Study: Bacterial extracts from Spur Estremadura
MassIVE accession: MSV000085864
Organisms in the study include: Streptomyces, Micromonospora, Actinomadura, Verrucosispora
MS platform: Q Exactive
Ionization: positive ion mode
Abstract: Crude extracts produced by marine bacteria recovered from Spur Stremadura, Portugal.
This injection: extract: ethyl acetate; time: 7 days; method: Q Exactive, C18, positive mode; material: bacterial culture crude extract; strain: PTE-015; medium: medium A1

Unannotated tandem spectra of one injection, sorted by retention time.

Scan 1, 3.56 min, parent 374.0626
98.985 <100>
174.992 <25>
176.989 <12>
228.023 <1>
251.000 <9>
252.997 <14>
253.999 <3>
305.852 <1>
305.879 <1>
329.004 <7>

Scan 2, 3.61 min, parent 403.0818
90.977 <52>
104.062 <26>
137.046 <9>
158.964 <8>
170.079 <9>
172.113 <10>
173.120 <100>
179.986 <6>
181.006 <7>
191.988 <15>
201.115 <66>
209.000 <6>
211.988 <5>
219.091 <6>
221.108 <5>
224.996 <20>
243.007 <16>
247.086 <74>
251.985 <5>
252.989 <28>
267.110 <57>
270.047 <5>
271.001 <33>
298.039 <6>
298.137 <4>
301.040 <15>
316.051 <9>
316.144 <11>
330.030 <12>
334.062 <4>
344.046 <41>
357.090 <5>
358.192 <4>
361.166 <79>
362.056 <35>
380.064 <23>

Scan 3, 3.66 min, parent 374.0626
90.977 <2>
98.985 <100>
174.992 <24>
176.989 <13>
251.000 <7>
252.997 <15>
305.848 <2>
329.004 <11>

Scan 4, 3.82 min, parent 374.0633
87.044 <2>
89.060 <5>
90.977 <2>
98.985 <100>
108.107 <1>
116.071 <2>
149.023 <21>
174.992 <23>
176.989 <12>
212.957 <1>
216.123 <2>
237.076 <4>
245.132 <1>
251.000 <8>
252.997 <17>
271.034 <1>
305.080 <7>
306.121 <13>
321.829 <1>
323.090 <2>
328.102 <2>
329.006 <9>
333.074 <2>
351.115 <2>

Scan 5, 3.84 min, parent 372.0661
87.044 <4>
89.060 <4>
98.985 <100>
133.086 <5>
143.898 <3>
149.023 <5>
174.992 <44>
212.959 <5>
213.963 <4>
251.000 <22>
256.013 <3>
257.016 <4>
271.033 <4>
303.093 <3>
303.928 <2>
305.816 <3>
305.843 <5>
305.871 <3>
305.899 <4>
327.007 <11>
331.087 <4>
339.946 <3>
348.093 <2>
359.410 <2>

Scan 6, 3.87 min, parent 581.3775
87.045 <3>
105.070 <3>
119.086 <2>
133.065 <2>
133.101 <2>
135.080 <2>
146.081 <2>
147.080 <13>
147.118 <2>
149.096 <2>
151.075 <3>
157.101 <2>
161.096 <39>
161.133 <2>
165.092 <2>
171.118 <2>
175.112 <45>
189.127 <21>
203.143 <5>
217.196 <2>
245.190 <12>
332.254 <2>
374.265 <2>
392.279 <100>
434.290 <43>
495.769 <2>
533.607 <1>

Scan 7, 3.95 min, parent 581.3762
87.045 <3>
105.070 <4>
107.086 <1>
109.065 <1>
119.086 <3>
121.101 <1>
133.065 <2>
133.101 <2>
146.081 <3>
147.080 <11>
147.117 <2>
151.075 <2>
157.100 <1>
161.096 <39>
161.132 <1>
163.112 <2>
165.091 <2>
171.117 <1>
175.112 <45>
189.127 <19>
203.143 <4>
227.179 <1>
245.190 <12>
306.243 <1>
392.279 <100>
434.290 <45>

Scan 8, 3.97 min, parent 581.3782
87.045 <3>
105.070 <3>
107.086 <1>
119.086 <2>
121.065 <1>
121.101 <1>
130.086 <1>
133.065 <2>
133.101 <2>
146.081 <2>
147.080 <13>
147.117 <2>
151.075 <3>
157.101 <1>
161.096 <38>
161.132 <2>
163.112 <1>
165.091 <2>
171.117 <1>
175.112 <40>
177.128 <1>
189.127 <17>
203.143 <4>
217.196 <1>
227.179 <2>
245.190 <11>
332.259 <1>
374.271 <1>
392.279 <100>
434.290 <45>
434.351 <1>

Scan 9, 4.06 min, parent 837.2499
116.858 <4>
177.981 <4>
191.779 <6>
244.940 <4>
305.836 <10>
305.864 <8>
365.120 <19>
519.610 <5>
657.343 <5>
837.257 <100>

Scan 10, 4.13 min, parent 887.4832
305.814 <4>
305.841 <5>
305.869 <4>
417.210 <6>
425.183 <3>
435.220 <24>
475.251 <10>
493.261 <39>
493.329 <4>
551.303 <5>
780.066 <3>
887.481 <100>

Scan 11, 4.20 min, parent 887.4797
86.007 <3>
91.925 <4>
92.954 <4>
107.970 <4>
119.132 <4>
172.872 <4>
368.158 <4>
417.210 <11>
435.218 <19>
475.253 <10>
493.262 <50>
551.304 <17>
887.481 <100>

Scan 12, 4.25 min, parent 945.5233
91.920 <5>
160.807 <4>
435.219 <10>
475.251 <11>
478.003 <4>
493.260 <38>
533.295 <8>
551.302 <23>
552.597 <5>
945.522 <100>
